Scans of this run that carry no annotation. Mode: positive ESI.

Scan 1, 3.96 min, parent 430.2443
<peaks>
216.123  100
159.065  33
217.126  21
123.117  14
430.243  13
115.038  11
99.046  6
102.093  6
176.092  5
160.068  4
81.068  4
218.126  3
242.146  3
124.122  2
252.889  2
</peaks>

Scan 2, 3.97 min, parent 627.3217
<peaks>
624.034  100
627.322  46
625.039  18
623.035  9
542.017  9
477.997  6
</peaks>

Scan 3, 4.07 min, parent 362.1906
<peaks>
362.189  100
</peaks>

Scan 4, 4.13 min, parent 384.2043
<peaks>
384.204  100
381.695  7
331.219  6
135.001  5
</peaks>

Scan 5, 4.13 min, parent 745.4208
<peaks>
745.419  100
129.053  2
135.002  2
</peaks>

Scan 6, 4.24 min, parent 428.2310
<peaks>
428.229  100
425.223  6
233.071  3
196.084  2
207.054  2
426.218  2
</peaks>

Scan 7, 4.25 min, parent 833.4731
<peaks>
833.470  100
135.005  5
233.080  3
</peaks>

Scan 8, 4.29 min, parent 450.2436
<peaks>
450.243  100
447.235  5
447.735  4
177.110  2
284.139  2
276.929  1
434.261  1
</peaks>

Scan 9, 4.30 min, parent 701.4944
<peaks>
701.494  100
644.010  17
</peaks>

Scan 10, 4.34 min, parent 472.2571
<peaks>
472.257  100
469.254  4
469.749  4
290.214  3
89.058  2
452.275  2
447.242  2
82.945  1
</peaks>

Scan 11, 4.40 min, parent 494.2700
<peaks>
494.271  100
492.295  9
332.224  5
491.160  3
177.107  2
491.261  2
492.162  2
476.257  2
491.752  2
</peaks>

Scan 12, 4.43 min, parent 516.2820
<peaks>
516.282  100
513.269  3
333.064  3
277.101  1
513.776  1
514.281  1
337.169  1
</peaks>

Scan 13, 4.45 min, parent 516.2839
<peaks>
516.283  100
89.061  7
514.305  5
</peaks>

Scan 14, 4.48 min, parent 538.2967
<peaks>
538.296  100
535.282  3
536.287  2
177.113  1
535.800  1
</peaks>

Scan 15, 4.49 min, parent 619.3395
<peaks>
540.006  100
477.989  37
558.018  25
475.993  20
455.989  19
393.972  18
415.972  15
331.954  11
413.976  11
351.960  7
541.010  7
289.944  6
457.983  6
333.949  5
125.991  5
619.338  5
395.968  5
291.939  5
</peaks>

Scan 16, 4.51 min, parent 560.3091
<peaks>
560.310  100
133.084  2
144.077  1
387.219  1
540.323  1
558.315  1
199.021  1
314.933  1
</peaks>

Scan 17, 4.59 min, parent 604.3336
<peaks>
604.334  100
299.143  2
144.075  2
89.060  2
</peaks>

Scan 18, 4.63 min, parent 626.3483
<peaks>
623.032  100
624.035  28
626.350  25
541.011  9
622.026  4
559.025  4
478.988  3
540.004  3
456.992  3
542.010  2
394.972  2
476.997  2
477.989  2
393.969  2
415.973  1
416.967  1
289.943  1
133.087  1
</peaks>

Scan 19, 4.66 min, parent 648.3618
<peaks>
648.361  100
144.078  8
</peaks>

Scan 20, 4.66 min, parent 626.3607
<peaks>
623.031  100
624.032  23
541.008  10
622.036  5
559.027  3
478.991  3
540.007  3
476.995  2
542.016  2
413.979  2
394.972  2
416.973  2
477.991  2
289.947  1
558.020  1
393.972  1
287.951  1
456.986  1
</peaks>

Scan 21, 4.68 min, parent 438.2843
<peaks>
438.285  100
274.218  94
275.219  21
246.225  12
292.229  11
420.278  5
129.053  5
272.200  5
140.068  4
</peaks>

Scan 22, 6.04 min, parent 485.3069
<peaks>
485.308  100
483.288  26
</peaks>

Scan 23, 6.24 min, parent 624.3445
<peaks>
622.028  100
540.006  12
477.990  4
558.017  3
393.971  3
455.988  2
475.995  2
415.973  2
541.009  2
413.976  1
255.211  1
331.956  1
</peaks>

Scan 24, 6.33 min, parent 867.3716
<peaks>
453.167  100
454.170  29
455.167  11
437.194  8
456.169  2
438.199  2
</peaks>

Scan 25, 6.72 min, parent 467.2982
<peaks>
467.297  100
465.284  10
353.210  3
137.096  3
373.165  3
464.274  3
</peaks>

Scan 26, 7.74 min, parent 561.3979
<peaks>
561.398  100
310.308  2
282.276  2
283.269  2
</peaks>

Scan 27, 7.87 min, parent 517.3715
<peaks>
517.370  100
315.191  12
317.210  9
345.237  9
343.226  6
91.053  5
</peaks>

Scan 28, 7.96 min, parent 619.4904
<peaks>
540.005  100
477.990  34
558.017  29
475.994  22
393.973  19
455.987  18
415.974  14
413.976  13
331.955  12
351.960  9
541.006  7
289.945  6
457.982  6
290.928  5
333.951  5
125.991  4
353.954  4
321.241  3
</peaks>

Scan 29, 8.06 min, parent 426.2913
<peaks>
311.296  100
365.197  40
426.294  36
281.138  20
366.198  17
355.211  8
312.300  6
321.206  6
309.138  6
</peaks>

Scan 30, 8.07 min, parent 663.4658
<peaks>
663.466  100
343.233  3
345.237  3
622.035  2
425.311  2
</peaks>

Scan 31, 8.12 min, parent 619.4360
<peaks>
540.006  100
477.989  33
558.017  30
393.971  19
475.994  16
455.989  15
415.974  12
331.954  11
413.976  10
619.440  9
351.960  9
541.009  7
457.983  6
289.946  6
269.937  4
329.957  4
287.945  4
352.940  4
</peaks>

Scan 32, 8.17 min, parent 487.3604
<peaks>
487.361  100
375.172  33
319.111  20
263.046  16
376.176  8
320.116  5
431.236  5
80.951  2
</peaks>

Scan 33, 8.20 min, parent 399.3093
<peaks>
399.307  100
343.222  13
311.295  10
283.263  3
</peaks>

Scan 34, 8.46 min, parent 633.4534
<peaks>
633.454  100
519.263  16
283.261  3
567.268  2
</peaks>

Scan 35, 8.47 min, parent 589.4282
<peaks>
589.429  100
587.550  24
519.257  3
80.947  3
520.269  1
587.355  1
</peaks>

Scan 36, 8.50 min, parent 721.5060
<peaks>
721.509  100
519.254  2
</peaks>

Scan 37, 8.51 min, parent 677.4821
<peaks>
677.481  100
200.952  1
</peaks>

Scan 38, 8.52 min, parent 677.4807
<peaks>
677.481  100
200.953  3
345.238  2
</peaks>

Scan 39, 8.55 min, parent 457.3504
<peaks>
457.349  100
343.221  16
345.237  4
261.133  3
344.225  3
</peaks>

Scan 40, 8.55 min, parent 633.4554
<peaks>
633.455  100
343.223  10
345.240  9
631.419  3
355.213  3
344.229  3
164.925  2
</peaks>

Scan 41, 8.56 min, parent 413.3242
<peaks>
413.323  100
345.237  15
343.221  7
217.105  2
</peaks>

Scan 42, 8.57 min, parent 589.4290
<peaks>
589.429  100
587.549  39
345.242  6
587.355  2
587.414  2
</peaks>

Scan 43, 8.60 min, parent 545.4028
<peaks>
545.400  100
216.920  2
</peaks>

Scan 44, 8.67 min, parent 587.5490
<peaks>
587.550  100
584.395  10
80.949  6
584.888  5
</peaks>

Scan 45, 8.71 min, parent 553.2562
<peaks>
550.627  100
553.256  87
551.631  46
419.188  6
298.346  2
551.349  2
420.188  2
361.233  2
</peaks>

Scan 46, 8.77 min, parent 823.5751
<peaks>
823.577  100
256.825  4
253.040  4
</peaks>

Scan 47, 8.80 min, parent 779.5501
<peaks>
779.550  100
345.234  8
</peaks>

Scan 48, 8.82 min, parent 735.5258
<peaks>
735.524  100
345.239  4
346.240  2
</peaks>

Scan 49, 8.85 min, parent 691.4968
<peaks>
691.496  100
</peaks>

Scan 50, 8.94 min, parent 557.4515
<peaks>
301.211  100
302.215  18
140.067  5
311.294  4
211.091  4
123.042  4
555.291  3
253.105  2
181.085  2
163.076  2
295.148  2
339.179  2
293.133  2
555.240  2
554.256  2
199.130  2
501.388  2
555.359  2
</peaks>

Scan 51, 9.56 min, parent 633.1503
<peaks>
633.150  100
357.066  7
355.067  3
301.056  3
223.064  3
356.074  3
287.007  2
225.056  2
226.043  2
283.055  2
224.065  1
300.061  1
184.888  1
267.001  1
286.015  1
299.072  1
281.049  1
361.015  1
</peaks>

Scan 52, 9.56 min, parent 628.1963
<peaks>
355.069  100
223.065  55
285.009  48
299.063  43
356.070  39
225.044  28
359.028  24
357.066  19
371.100  18
341.015  17
286.008  16
267.001  16
73.046  14
281.050  14
625.035  14
300.062  13
224.066  12
287.013  11
</peaks>

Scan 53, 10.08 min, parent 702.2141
<peaks>
355.071  100
299.062  46
356.070  38
223.063  38
359.028  34
429.091  28
300.066  23
285.009  21
341.018  19
357.068  18
225.042  18
371.102  17
266.999  16
361.027  16
430.090  16
281.053  14
224.063  13
360.032  9
</peaks>

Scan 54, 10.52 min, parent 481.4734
<peaks>
282.280  100
226.218  98
283.283  25
243.241  17
225.235  17
227.219  13
281.293  13
254.247  11
299.306  11
310.306  5
181.086  5
184.892  4
215.208  4
123.045  3
</peaks>

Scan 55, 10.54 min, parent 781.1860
<peaks>
781.188  100
355.070  7
357.071  7
356.071  7
281.050  4
223.063  4
373.101  3
284.812  3
301.059  3
285.013  2
342.020  2
286.007  2
299.065  2
431.082  2
297.082  2
359.034  2
371.100  2
342.777  2
</peaks>

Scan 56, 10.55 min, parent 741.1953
<peaks>
299.062  100
281.050  53
359.029  40
149.045  38
415.038  28
341.017  28
355.070  20
225.042  19
239.095  19
300.061  19
221.084  18
147.066  16
344.975  14
167.056  14
326.965  13
360.028  12
282.053  12
301.057  11
</peaks>

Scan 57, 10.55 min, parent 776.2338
<peaks>
355.069  100
299.061  31
371.100  29
223.064  29
356.071  27
359.029  27
285.011  22
357.069  20
429.089  17
373.094  15
341.019  14
281.050  13
297.082  12
300.062  10
360.030  9
149.044  9
225.044  9
445.123  9
</peaks>

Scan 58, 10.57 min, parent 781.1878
<peaks>
781.187  100
355.071  8
356.071  5
357.069  5
301.058  4
299.059  4
358.071  3
223.063  3
225.059  3
359.027  3
360.025  3
300.059  3
342.778  3
371.108  3
149.046  2
343.016  2
281.052  2
361.036  2
</peaks>

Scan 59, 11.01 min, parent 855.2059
<peaks>
855.207  100
356.071  28
357.066  24
355.070  23
371.098  11
299.062  10
372.102  10
373.096  9
359.031  8
358.065  7
341.014  7
360.026  7
430.092  6
301.057  6
287.009  6
223.064  6
281.051  6
361.026  6
</peaks>

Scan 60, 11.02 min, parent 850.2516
<peaks>
355.069  100
371.102  42
356.070  33
359.030  32
299.062  27
357.070  24
223.064  22
285.007  21
429.087  20
341.017  14
372.103  14
445.118  13
281.051  11
297.084  9
300.068  9
267.000  8
373.096  8
431.088  7
</peaks>

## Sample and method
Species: Homo sapiens
Instrument: maXis
Preparation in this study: Plasma extracts analysed by reversed-phase C18 LC-MS/MS on a maXis QTOF in positive mode.
Run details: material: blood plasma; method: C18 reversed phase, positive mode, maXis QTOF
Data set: ONR - Human-Plasma - QTOF
Accession: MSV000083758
